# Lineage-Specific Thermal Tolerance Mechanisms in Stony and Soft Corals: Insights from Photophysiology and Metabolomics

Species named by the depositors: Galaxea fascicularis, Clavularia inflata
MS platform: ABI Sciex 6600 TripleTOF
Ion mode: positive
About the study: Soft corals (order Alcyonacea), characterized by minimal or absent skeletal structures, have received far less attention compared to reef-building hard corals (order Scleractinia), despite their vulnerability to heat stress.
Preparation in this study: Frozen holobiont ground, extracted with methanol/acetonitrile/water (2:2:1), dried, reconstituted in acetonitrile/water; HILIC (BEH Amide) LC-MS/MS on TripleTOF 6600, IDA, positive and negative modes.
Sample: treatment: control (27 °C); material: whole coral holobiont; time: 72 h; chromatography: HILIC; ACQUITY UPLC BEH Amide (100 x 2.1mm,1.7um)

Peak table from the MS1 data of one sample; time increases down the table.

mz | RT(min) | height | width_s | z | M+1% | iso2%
229.168 | 5.51 | 2.7e6 | 4 | - | - | -
158.081 | 5.51 | 1.4e6 | 27 | - | - | -
272.035 | 5.51 | 1.4e6 | 11 | - | - | -
144.085 | 5.51 | 1.0e6 | 7 | - | - | -
175.108 | 5.52 | 5.0e6 | 3 | - | - | -
258.145 | 5.52 | 3.1e6 | 3 | - | - | -
86.060 | 5.52 | 2.0e6 | 15 | - | - | -
141.066 | 5.52 | 1.7e6 | 5 | - | - | -
383.145 | 5.52 | 1.0e6 | 10 | - | - | -
665.266 | 5.53 | 8.8e6 | 3 | - | - | -
679.282 | 5.53 | 6.8e6 | 3 | 1 | 48 | -
540.219 | 5.53 | 6.2e6 | 3 | - | - | -
117.066 | 5.53 | 1.8e6 | 5 | - | - | -
234.107 | 5.53 | 1.1e6 | 3 | - | - | -
104.071 | 5.54 | 5.4e6 | 4 | - | - | -
232.110 | 5.54 | 3.0e6 | 4 | - | - | -
102.066 | 5.54 | 1.8e6 | 13 | - | - | -
162.069 | 5.54 | 1.8e6 | 18 | - | - | -
172.133 | 5.55 | 1.2e7 | 5 | 1 | 10 | -
365.105 | 5.55 | 1.0e7 | 3 | - | - | -
120.066 | 5.55 | 5.3e6 | 3 | - | - | -
234.121 | 5.55 | 4.4e6 | 3 | - | - | -
162.085 | 5.55 | 2.6e6 | 6 | - | - | -
162.084 | 5.55 | 2.3e6 | 5 | - | - | -
245.113 | 5.55 | 2.0e6 | 9 | - | - | -
153.066 | 5.55 | 1.1e6 | 5 | - | - | -
99.055 | 5.56 | 5.3e6 | 52 | - | - | -
212.139 | 5.56 | 4.6e6 | 5 | - | - | -
248.139 | 5.56 | 4.3e6 | 5 | - | - | -
172.084 | 5.56 | 2.1e6 | 4 | - | - | -
127.073 | 5.56 | 1.1e6 | 11 | - | - | -
150.103 | 5.56 | 1.0e6 | 25 | - | - | -
83.060 | 5.57 | 8.5e6 | 30 | 1 | 7 | -
114.091 | 5.57 | 8.0e6 | 11 | - | - | -
111.067 | 5.57 | 3.9e6 | 39 | - | - | -
161.082 | 5.57 | 2.7e6 | 17 | - | - | -
230.114 | 5.57 | 2.4e6 | 5 | - | - | -
136.087 | 5.57 | 2.4e6 | 21 | - | - | -
163.098 | 5.57 | 2.2e6 | 37 | - | - | -
381.079 | 5.57 | 1.9e6 | 3 | - | - | -
155.068 | 5.57 | 1.4e6 | 14 | - | - | -
140.093 | 5.57 | 1.3e6 | 28 | - | - | -
212.128 | 5.58 | 2.2e6 | 4 | - | - | -
150.077 | 5.58 | 2.2e6 | 49 | - | - | -
145.108 | 5.58 | 1.9e6 | 5 | - | - | -
129.066 | 5.58 | 1.5e6 | 7 | - | - | -
114.066 | 5.58 | 1.3e6 | 40 | - | - | -
208.118 | 5.58 | 1.1e6 | 23 | - | - | -
82.065 | 5.59 | 1.5e7 | 5 | - | - | -
344.218 | 5.59 | 1.0e7 | 3 | 1 | 19 | -
288.131 | 5.59 | 9.5e6 | 3 | - | - | -
341.110 | 5.59 | 4.4e6 | 3 | - | - | -
244.142 | 5.59 | 4.1e6 | 3 | - | - | -
112.062 | 5.59 | 3.3e6 | 8 | - | - | -
75.789 | 5.59 | 2.5e6 | 3 | - | - | -
243.098 | 5.59 | 2.2e6 | 4 | - | - | -
186.100 | 5.59 | 2.1e6 | 3 | - | - | -
199.108 | 5.59 | 2.1e6 | 3 | - | - | -
186.077 | 5.59 | 1.8e6 | 20 | - | - | -
285.145 | 5.59 | 1.8e6 | 4 | - | - | -
172.108 | 5.59 | 1.5e6 | 3 | - | - | -
221.993 | 5.59 | 1.4e6 | 5 | - | - | -
137.082 | 5.59 | 1.1e6 | 35 | - | - | -
127.087 | 5.59 | 1.1e6 | 29 | - | - | -
197.092 | 5.59 | 1.0e6 | 3 | - | - | -
131.082 | 5.61 | 6.0e6 | 14 | - | - | -
102.091 | 5.61 | 4.5e6 | 10 | - | - | -
264.134 | 5.61 | 1.5e6 | 4 | - | - | -
172.097 | 5.61 | 1.2e6 | 5 | - | - | -
171.076 | 5.62 | 8.7e6 | 17 | - | - | -
217.155 | 5.62 | 3.5e6 | 3 | - | - | -
295.153 | 5.62 | 2.2e6 | 5 | - | - | -
208.100 | 5.62 | 1.8e6 | 3 | - | - | -
99.067 | 5.62 | 1.7e6 | 19 | - | - | -
209.103 | 5.62 | 1.0e6 | 9 | - | - | -
200.032 | 5.63 | 1.3e7 | 10 | 1 | 9 | -
186.112 | 5.63 | 4.6e6 | 5 | - | - | -
113.071 | 5.63 | 2.4e6 | 27 | - | - | -
703.223 | 5.63 | 2.0e6 | 3 | - | - | -
439.111 | 5.63 | 1.8e6 | 5 | - | - | -
578.175 | 5.63 | 1.6e6 | 13 | - | - | -
606.225 | 5.63 | 1.5e6 | 3 | - | - | -
193.120 | 5.63 | 1.5e6 | 5 | - | - | -
187.144 | 5.63 | 1.3e6 | 4 | - | - | -
627.153 | 5.64 | 1.3e7 | 3 | 1 | 26 | 12
218.150 | 5.64 | 6.0e6 | 3 | - | - | -
98.071 | 5.64 | 5.9e6 | 42 | - | - | -
118.086 | 5.64 | 5.4e6 | 10 | - | - | -
256.106 | 5.64 | 5.2e6 | 3 | - | - | -
122.071 | 5.64 | 4.7e6 | 26 | - | - | -
201.123 | 5.64 | 2.2e6 | 3 | - | - | -
665.110 | 5.64 | 1.3e6 | 3 | - | - | -
177.114 | 5.64 | 1.3e6 | 19 | - | - | -
230.079 | 5.64 | 1.2e6 | 3 | - | - | -
198.112 | 5.65 | 1.1e7 | 3 | 1 | 11 | -
94.930 | 5.66 | 1.3e7 | 7 | - | - | -
182.117 | 5.66 | 4.5e6 | 5 | 1 | 14 | -
109.076 | 5.66 | 2.7e6 | 38 | - | - | -
148.097 | 5.66 | 2.0e6 | 13 | - | - | -
103.050 | 5.66 | 1.2e6 | 12 | - | - | -
176.092 | 5.67 | 9.5e6 | 5 | 1 | 7 | -
314.787 | 5.67 | 6.1e6 | 7 | - | - | -
316.785 | 5.67 | 2.2e6 | 7 | - | - | -
372.752 | 5.67 | 1.9e6 | 7 | - | - | -
550.677 | 5.67 | 1.3e6 | 8 | - | - | -
510.664 | 5.67 | 1.2e6 | 7 | - | - | -
160.108 | 5.67 | 1.2e6 | 6 | - | - | -
157.097 | 5.67 | 1.2e6 | 5 | - | - | -
202.030 | 5.67 | 1.2e6 | 10 | - | - | -
289.139 | 5.68 | 8.5e6 | 5 | 1 | 17 | -
232.110 | 5.68 | 6.7e6 | 5 | 1 | 15 | 38
370.754 | 5.68 | 3.9e6 | 8 | - | - | -
592.610 | 5.68 | 1.4e6 | 5 | - | - | -
508.666 | 5.69 | 2.2e6 | 7 | - | - | -
454.698 | 5.69 | 2.0e6 | 7 | - | - | -
96.928 | 5.69 | 1.9e6 | 6 | - | - | -
251.123 | 5.69 | 1.7e6 | 4 | - | - | -
299.182 | 5.69 | 1.5e6 | 5 | - | - | -
90.055 | 5.69 | 1.2e6 | 6 | - | - | -
215.139 | 5.69 | 1.2e6 | 5 | - | - | -
168.113 | 5.69 | 1.0e6 | 6 | - | - | -
452.700 | 5.71 | 4.4e6 | 7 | - | - | -
590.612 | 5.71 | 2.1e6 | 7 | - | - | -
412.764 | 5.71 | 2.1e6 | 7 | - | - | -
85.076 | 5.71 | 1.5e6 | 27 | - | - | -
135.047 | 5.72 | 2.8e6 | 4 | - | - | -
244.129 | 5.73 | 3.4e6 | 5 | - | - | -
148.076 | 5.73 | 3.0e6 | 4 | - | - | -
120.081 | 5.73 | 3.0e6 | 5 | - | - | -
197.129 | 5.73 | 2.4e6 | 4 | - | - | -
182.058 | 5.73 | 2.1e6 | 7 | - | - | -
276.155 | 5.73 | 1.7e6 | 4 | - | - | -
107.073 | 5.73 | 1.0e6 | 3 | - | - | -
121.089 | 5.74 | 1.3e7 | 4 | 1 | 11 | -
167.083 | 5.74 | 5.5e6 | 4 | - | - | -
204.042 | 5.74 | 2.3e6 | 3 | - | - | -
717.238 | 5.74 | 1.4e6 | 3 | - | - | -
106.065 | 5.74 | 1.3e6 | 3 | - | - | -
152.070 | 5.75 | 2.7e6 | 2 | - | - | -
112.062 | 5.75 | 2.7e6 | 6 | - | - | -
210.112 | 5.75 | 1.9e6 | 6 | - | - | -
200.128 | 5.75 | 1.8e6 | 15 | - | - | -
298.813 | 5.75 | 1.2e6 | 11 | - | - | -
85.051 | 5.75 | 1.2e6 | 9 | - | - | -
294.929 | 5.75 | 1.1e6 | 14 | - | - | -
186.123 | 5.76 | 2.2e6 | 7 | - | - | -
347.208 | 5.76 | 2.0e6 | 5 | - | - | -
142.086 | 5.76 | 1.4e6 | 5 | - | - | -
436.726 | 5.76 | 1.3e6 | 8 | - | - | -
182.117 | 5.77 | 5.6e6 | 4 | - | - | -
226.118 | 5.77 | 3.6e6 | 3 | - | - | -
184.133 | 5.77 | 3.5e6 | 5 | - | - | -
160.901 | 5.77 | 3.3e6 | 17 | - | - | -
196.097 | 5.77 | 2.4e6 | 5 | - | - | -
376.929 | 5.77 | 1.9e6 | 16 | - | - | -
292.139 | 5.77 | 1.4e6 | 3 | - | - | -
190.118 | 5.77 | 1.4e6 | 14 | - | - | -
186.087 | 5.77 | 1.3e6 | 3 | - | - | -
392.906 | 5.77 | 1.2e6 | 9 | - | - | -
170.058 | 5.79 | 1.3e7 | 3 | - | - | -
133.099 | 5.79 | 9.5e6 | 5 | - | - | -
278.952 | 5.79 | 3.5e6 | 16 | - | - | -
117.055 | 5.79 | 3.2e6 | 5 | - | - | -
190.144 | 5.79 | 1.4e6 | 4 | - | - | -
179.074 | 5.80 | 3.2e6 | 4 | - | - | -
182.081 | 5.82 | 1.5e6 | 3 | - | - | -
163.110 | 5.83 | 1.1e7 | 5 | - | - | -
85.028 | 5.83 | 7.7e6 | 5 | - | - | -
170.118 | 5.83 | 3.8e6 | 6 | - | - | -
200.068 | 5.83 | 2.4e6 | 4 | - | - | -
323.217 | 5.83 | 1.6e6 | 3 | - | - | -
233.149 | 5.85 | 1.4e7 | 3 | - | - | -
107.073 | 5.85 | 5.1e6 | 3 | - | - | -
134.060 | 5.85 | 2.5e6 | 3 | - | - | -
203.139 | 5.86 | 4.7e6 | 4 | - | - | -
191.074 | 5.86 | 3.7e6 | 3 | - | - | -
130.098 | 5.86 | 1.8e6 | 9 | - | - | -
184.084 | 5.88 | 7.1e6 | 5 | - | - | -
199.108 | 5.88 | 4.1e6 | 6 | - | - | -
217.118 | 5.88 | 2.2e6 | 5 | - | - | -
227.102 | 5.89 | 8.1e6 | 5 | - | - | -
209.092 | 5.89 | 7.0e6 | 4 | - | - | -
185.092 | 5.89 | 6.7e6 | 5 | - | - | -
197.092 | 5.89 | 4.5e6 | 5 | - | - | -
267.095 | 5.89 | 3.8e6 | 6 | - | - | -
199.071 | 5.89 | 3.4e6 | 5 | - | - | -
137.071 | 5.89 | 3.3e6 | 5 | - | - | -
200.116 | 5.89 | 2.4e6 | 3 | - | - | -
183.076 | 5.89 | 1.5e6 | 11 | - | - | -
161.063 | 5.91 | 9.1e6 | 3 | - | - | -
160.133 | 5.91 | 4.2e6 | 3 | - | - | -
155.082 | 5.91 | 1.9e6 | 7 | - | - | -
196.060 | 5.91 | 1.5e6 | 3 | - | - | -
159.076 | 5.93 | 1.2e7 | 5 | - | - | -
245.185 | 5.93 | 8.0e6 | 5 | - | - | -
162.067 | 5.93 | 2.1e6 | 9 | - | - | -
166.052 | 5.93 | 1.5e6 | 12 | - | - | -
186.123 | 5.93 | 1.4e6 | 4 | - | - | -
300.192 | 5.94 | 1.2e7 | 3 | - | - | -
214.143 | 5.94 | 3.5e6 | 8 | - | - | -
183.113 | 5.94 | 2.7e6 | 3 | - | - | -
99.067 | 5.94 | 2.7e6 | 11 | - | - | -
171.113 | 5.94 | 2.0e6 | 3 | - | - | -
201.123 | 5.94 | 2.0e6 | 3 | - | - | -
245.053 | 5.94 | 1.9e6 | 3 | - | - | -
130.098 | 5.94 | 1.5e6 | 7 | - | - | -
126.066 | 5.94 | 1.5e6 | 7 | - | - | -
129.066 | 5.94 | 1.2e6 | 12 | - | - | -
152.082 | 5.94 | 1.0e6 | 12 | - | - | -
88.076 | 5.95 | 3.3e6 | 11 | - | - | -
154.084 | 5.95 | 2.8e6 | 17 | - | - | -
217.154 | 5.95 | 2.2e6 | 3 | - | - | -
164.081 | 5.95 | 1.4e6 | 17 | - | - | -
186.087 | 5.95 | 1.3e6 | 3 | - | - | -
132.066 | 5.95 | 1.3e6 | 8 | - | - | -
95.060 | 5.96 | 3.4e6 | 50 | - | - | -
554.234 | 5.96 | 2.2e6 | 21 | - | - | -
144.982 | 5.96 | 1.7e6 | 11 | - | - | -
243.171 | 5.96 | 1.6e6 | 5 | - | - | -
174.076 | 5.97 | 1.0e7 | 3 | - | - | -
126.077 | 5.97 | 8.7e6 | 10 | - | - | -
124.087 | 5.97 | 4.2e6 | 28 | - | - | -
87.055 | 5.97 | 2.6e6 | 17 | - | - | -
174.087 | 5.97 | 2.5e6 | 5 | - | - | -
131.082 | 5.97 | 1.8e6 | 5 | - | - | -
136.087 | 5.97 | 1.8e6 | 12 | - | - | -
127.087 | 5.97 | 1.0e6 | 8 | - | - | -
214.109 | 5.97 | 1.0e6 | 8 | - | - | -
329.057 | 5.98 | 1.5e7 | 8 | 1 | 14 | -
148.097 | 5.98 | 8.2e6 | 7 | - | - | -
159.113 | 5.98 | 5.1e6 | 5 | - | - | -
216.123 | 5.98 | 2.4e6 | 5 | - | - | -
121.089 | 5.98 | 2.3e6 | 4 | - | - | -
439.111 | 5.98 | 1.9e6 | 5 | - | - | -
127.073 | 5.98 | 1.5e6 | 3 | - | - | -
157.061 | 5.98 | 1.4e6 | 5 | - | - | -
72.081 | 5.98 | 1.2e6 | 12 | - | - | -
453.127 | 5.98 | 1.2e6 | 8 | - | - | -
384.177 | 5.98 | 1.0e6 | 6 | - | - | -
381.079 | 5.99 | 1.5e7 | 3 | - | - | -
365.105 | 5.99 | 1.2e7 | 3 | 1 | 17 | -
194.127 | 5.99 | 7.0e6 | 15 | 1 | 15 | -
118.086 | 5.99 | 6.6e6 | 15 | - | - | -
82.065 | 5.99 | 6.1e6 | 8 | - | - | -
90.055 | 5.99 | 4.5e6 | 3 | - | - | -
128.071 | 5.99 | 4.0e6 | 9 | - | - | -
200.032 | 5.99 | 3.4e6 | 9 | - | - | -
177.087 | 5.99 | 3.3e6 | 9 | - | - | -
181.099 | 5.99 | 2.0e6 | 4 | - | - | -
194.118 | 5.99 | 1.9e6 | 14 | - | - | -
182.092 | 5.99 | 1.7e6 | 10 | - | - | -
200.093 | 5.99 | 1.7e6 | 12 | - | - | -
138.066 | 5.99 | 1.5e6 | 9 | - | - | -
144.066 | 5.99 | 1.4e6 | 9 | - | - | -
177.066 | 5.99 | 1.4e6 | 12 | - | - | -
112.051 | 5.99 | 1.2e6 | 6 | - | - | -
425.114 | 5.99 | 1.2e6 | 3 | - | - | -
105.110 | 5.99 | 1.2e6 | 12 | - | - | -
173.092 | 5.99 | 1.1e6 | 6 | - | - | -
198.123 | 5.99 | 1.0e6 | 5 | - | - | -
190.144 | 6.00 | 5.6e6 | 7 | 1 | 17 | -
176.092 | 6.00 | 3.4e6 | 10 | - | - | -
114.066 | 6.00 | 1.6e6 | 12 | - | - | -
201.088 | 6.00 | 1.6e6 | 8 | - | - | -
319.186 | 6.00 | 1.3e6 | 8 | - | - | -
111.092 | 6.00 | 1.2e6 | 11 | - | - | -
191.074 | 6.00 | 1.1e6 | 4 | - | - | -
171.076 | 6.01 | 9.0e6 | 14 | - | - | -
193.120 | 6.01 | 4.0e6 | 14 | - | - | -
184.058 | 6.01 | 2.5e6 | 12 | - | - | -
473.213 | 6.01 | 1.4e6 | 5 | - | - | -
98.071 | 6.02 | 5.9e6 | 8 | - | - | -
192.135 | 6.02 | 5.9e6 | 12 | - | - | -
665.267 | 6.02 | 5.8e6 | 5 | 1 | 30 | -
275.124 | 6.02 | 5.5e6 | 3 | 1 | 17 | -
679.283 | 6.02 | 5.0e6 | 5 | 1 | 36 | -
100.051 | 6.02 | 4.5e6 | 11 | - | - | -
112.062 | 6.02 | 4.4e6 | 12 | - | - | -
359.181 | 6.02 | 4.2e6 | 4 | - | - | -
540.218 | 6.02 | 2.8e6 | 12 | - | - | -
120.056 | 6.02 | 2.2e6 | 13 | - | - | -
160.108 | 6.02 | 2.2e6 | 5 | - | - | -
192.108 | 6.02 | 2.1e6 | 9 | - | - | -
85.051 | 6.02 | 1.5e6 | 12 | - | - | -
91.050 | 6.02 | 1.4e6 | 6 | - | - | -
235.129 | 6.02 | 1.4e6 | 5 | - | - | -
804.327 | 6.02 | 1.3e6 | 7 | - | - | -
146.071 | 6.02 | 1.2e6 | 10 | - | - | -
578.175 | 6.02 | 1.0e6 | 4 | - | - | -
99.055 | 6.04 | 6.6e6 | 9 | - | - | -
117.066 | 6.04 | 5.4e6 | 4 | - | - | -
122.071 | 6.04 | 5.3e6 | 15 | - | - | -
134.071 | 6.04 | 2.5e6 | 14 | - | - | -
125.071 | 6.04 | 2.5e6 | 17 | - | - | -
127.073 | 6.04 | 1.9e6 | 5 | - | - | -
100.112 | 6.04 | 1.7e6 | 9 | - | - | -
85.040 | 6.04 | 1.5e6 | 17 | - | - | -
192.141 | 6.04 | 1.4e6 | 9 | - | - | -
208.118 | 6.04 | 1.2e6 | 9 | - | - | -
272.125 | 6.04 | 1.2e6 | 3 | - | - | -
126.077 | 6.05 | 8.3e6 | 8 | - | - | -
192.112 | 6.05 | 6.4e6 | 14 | - | - | -
186.112 | 6.05 | 4.6e6 | 3 | - | - | -
125.082 | 6.05 | 3.1e6 | 33 | - | - | -
204.087 | 6.05 | 2.8e6 | 5 | - | - | -
150.078 | 6.05 | 1.9e6 | 18 | - | - | -
136.062 | 6.05 | 1.5e6 | 9 | - | - | -
175.108 | 6.05 | 1.2e6 | 3 | - | - | -
192.114 | 6.06 | 8.5e6 | 12 | - | - | -
83.060 | 6.06 | 8.5e6 | 27 | - | - | -
170.118 | 6.06 | 7.6e6 | 4 | - | - | -
110.071 | 6.06 | 5.4e6 | 71 | - | - | -
134.081 | 6.06 | 3.9e6 | 3 | - | - | -
111.055 | 6.06 | 3.2e6 | 13 | - | - | -
216.098 | 6.06 | 2.9e6 | 4 | - | - | -
164.093 | 6.06 | 1.9e6 | 13 | - | - | -
144.077 | 6.06 | 1.5e6 | 4 | - | - | -
415.171 | 6.06 | 1.3e6 | 12 | - | - | -
97.040 | 6.06 | 1.2e6 | 12 | - | - | -
130.086 | 6.06 | 1.1e6 | 11 | - | - | -
103.050 | 6.06 | 1.1e6 | 11 | - | - | -
163.073 | 6.06 | 1.1e6 | 10 | - | - | -
141.077 | 6.06 | 1.0e6 | 11 | - | - | -
240.063 | 6.07 | 5.7e6 | 3 | - | - | -
188.128 | 6.07 | 3.6e6 | 17 | - | - | -
204.123 | 6.07 | 3.1e6 | 5 | - | - | -
192.138 | 6.07 | 2.9e6 | 11 | - | - | -
163.098 | 6.07 | 2.6e6 | 13 | - | - | -
222.133 | 6.07 | 2.5e6 | 5 | - | - | -
175.098 | 6.07 | 2.1e6 | 15 | - | - | -
250.129 | 6.07 | 2.1e6 | 7 | - | - | -
164.128 | 6.07 | 1.8e6 | 7 | - | - | -
102.055 | 6.07 | 1.4e6 | 5 | - | - | -
186.077 | 6.07 | 1.4e6 | 11 | - | - | -
123.067 | 6.07 | 1.2e6 | 11 | - | - | -
179.074 | 6.07 | 1.1e6 | 5 | - | - | -
94.065 | 6.07 | 1.0e6 | 7 | - | - | -
184.097 | 6.08 | 9.7e6 | 3 | - | - | -
142.086 | 6.08 | 6.7e6 | 3 | - | - | -
156.102 | 6.08 | 3.2e6 | 3 | - | - | -
129.055 | 6.08 | 2.7e6 | 3 | - | - | -
158.081 | 6.08 | 2.0e6 | 3 | - | - | -
338.181 | 6.08 | 1.5e6 | 4 | - | - | -
112.076 | 6.08 | 1.3e6 | 13 | - | - | -
161.104 | 6.08 | 1.2e6 | 5 | - | - | -
140.093 | 6.08 | 1.1e6 | 14 | - | - | -
341.168 | 6.08 | 1.1e6 | 7 | - | - | -
138.103 | 6.08 | 1.1e6 | 11 | - | - | -
246.071 | 6.09 | 4.5e6 | 3 | - | - | -
317.134 | 6.09 | 3.2e6 | 3 | - | - | -
206.139 | 6.09 | 3.0e6 | 4 | - | - | -
328.074 | 6.09 | 1.9e6 | 3 | - | - | -
237.146 | 6.09 | 1.6e6 | 3 | - | - | -
116.107 | 6.09 | 1.1e6 | 11 | - | - | -
104.071 | 6.10 | 4.6e6 | 3 | - | - | -
122.071 | 6.10 | 4.4e6 | 4 | - | - | -
196.097 | 6.10 | 3.4e6 | 4 | - | - | -
214.105 | 6.10 | 2.2e6 | 8 | - | - | -
86.060 | 6.11 | 3.1e6 | 3 | - | - | -
132.077 | 6.11 | 2.5e6 | 5 | - | - | -
182.079 | 6.13 | 7.8e6 | 5 | - | - | -
184.133 | 6.13 | 6.2e6 | 3 | - | - | -
262.981 | 6.13 | 2.3e6 | 17 | - | - | -
231.170 | 6.15 | 2.3e6 | 3 | - | - | -
358.892 | 6.15 | 2.0e6 | 8 | - | - | -
411.010 | 6.15 | 1.8e6 | 12 | - | - | -
849.222 | 6.15 | 1.1e6 | 7 | 2 | 142 | -
168.946 | 6.16 | 1.2e7 | 9 | - | - | -
822.741 | 6.16 | 7.4e6 | 7 | - | - | -
208.938 | 6.16 | 5.1e6 | 9 | - | - | -
1016.658 | 6.16 | 4.5e6 | 7 | - | - | -
314.903 | 6.16 | 3.8e6 | 8 | - | - | -
765.742 | 6.16 | 3.4e6 | 7 | - | - | -
487.842 | 6.16 | 1.8e6 | 7 | - | - | -
765.240 | 6.16 | 1.5e6 | 5 | - | - | -
276.914 | 6.16 | 1.3e6 | 8 | - | - | -
398.887 | 6.16 | 1.2e6 | 7 | - | - | -
647.781 | 6.16 | 1.2e6 | 11 | - | - | -
1037.666 | 6.16 | 1.1e6 | 5 | - | - | -
318.900 | 6.16 | 1.1e6 | 8 | - | - | -
1083.636 | 6.16 | 1.1e6 | 7 | - | - | -
146.019 | 6.16 | 1.0e6 | 6 | - | - | -
868.729 | 6.16 | 1.0e6 | 7 | - | - | -
857.738 | 6.16 | 1.0e6 | 5 | - | - | -
625.788 | 6.17 | 1.4e7 | 6 | 1 | 9 | -
826.738 | 6.17 | 5.4e6 | 7 | 1 | 16 | -
541.819 | 6.17 | 3.3e6 | 5 | - | - | -
846.743 | 6.17 | 3.2e6 | 5 | - | - | -
447.849 | 6.17 | 3.1e6 | 7 | 1 | 46 | -
845.758 | 6.17 | 3.0e6 | 7 | - | - | -
996.667 | 6.17 | 2.9e6 | 7 | - | - | -
804.759 | 6.17 | 2.9e6 | 5 | - | - | -
210.956 | 6.17 | 1.8e6 | 7 | - | - | -
888.715 | 6.17 | 1.5e6 | 6 | - | - | -
732.255 | 6.17 | 1.5e6 | 7 | - | - | -
400.903 | 6.17 | 1.2e6 | 7 | - | - | -
516.974 | 6.17 | 1.1e6 | 36 | - | - | -
751.774 | 6.17 | 1.1e6 | 6 | - | - | -
488.843 | 6.17 | 1.1e6 | 7 | - | - | -
678.770 | 6.18 | 1.5e7 | 5 | 1 | 8 | -
